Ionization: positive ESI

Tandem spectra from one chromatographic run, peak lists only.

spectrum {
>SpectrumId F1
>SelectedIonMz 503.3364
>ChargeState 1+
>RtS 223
m/z,Abundance
70.0655,1036
72.0811,897
81.0700,1059
95.0856,2030
107.0856,1117
109.1015,1100
123.0804,997
133.1016,1113
139.0392,793
143.1075,842
148.0845,781
161.1317,1011
162.1957,839
187.1482,797
223.1487,780
228.8369,803
273.2216,915
338.3791,815
346.1471,978
444.3113,2622
464.3663,888
503.3373,10000
}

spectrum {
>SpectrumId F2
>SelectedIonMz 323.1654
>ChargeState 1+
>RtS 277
m/z,Abundance
59.0497,540
69.0704,629
81.0701,746
83.0859,667
86.0608,415
91.8892,538
93.0699,612
95.0855,1032
97.0649,520
101.0600,436
107.0857,498
109.1014,452
121.1014,597
123.0804,599
127.8903,480
133.0864,459
137.0963,479
149.0240,581
199.8506,424
275.1989,905
305.1536,540
323.1652,10000
}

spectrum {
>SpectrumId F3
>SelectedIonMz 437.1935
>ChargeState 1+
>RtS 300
m/z,Abundance
55.0549,300
69.0703,369
70.0655,405
81.0702,551
83.0860,363
83.1047,299
91.8892,458
95.0856,757
97.0649,381
99.0805,581
109.1017,360
155.0709,448
161.1330,389
163.1484,312
165.0917,421
188.8635,374
210.1860,416
303.1195,635
303.1561,482
360.1043,399
383.3319,513
437.1936,10000
}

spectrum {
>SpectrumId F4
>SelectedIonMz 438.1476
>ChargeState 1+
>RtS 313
m/z,Abundance
58.0657,234
69.0703,440
81.0700,438
85.0286,228
87.0442,215
97.0649,302
109.1014,430
118.8988,214
141.0548,213
147.1173,281
148.0838,220
149.0962,546
165.0912,384
199.1480,229
201.1636,288
205.7922,210
226.1548,209
299.2582,426
345.0894,316
370.9086,270
407.3839,279
438.1479,10000
}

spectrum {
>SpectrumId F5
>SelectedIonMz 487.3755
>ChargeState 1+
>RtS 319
m/z,Abundance
66.9179,316
80.9516,480
90.9768,544
91.8885,615
93.0699,558
107.0855,418
151.1117,445
162.0150,327
167.0261,338
177.0551,850
210.2220,380
216.9238,727
224.2287,349
226.9511,490
299.2569,792
328.8868,383
391.1722,370
474.9913,397
487.3755,10000
}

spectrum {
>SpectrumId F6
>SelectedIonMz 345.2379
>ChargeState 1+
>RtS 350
m/z,Abundance
69.0704,380
81.0700,487
86.8876,273
89.0599,372
91.8881,474
95.0856,814
97.0647,308
101.9651,245
105.0699,227
107.0857,370
109.1014,637
115.0755,320
121.1015,409
123.0805,372
124.9319,250
147.1173,285
149.0959,280
166.9582,290
180.9402,320
247.2947,247
345.2380,10000
}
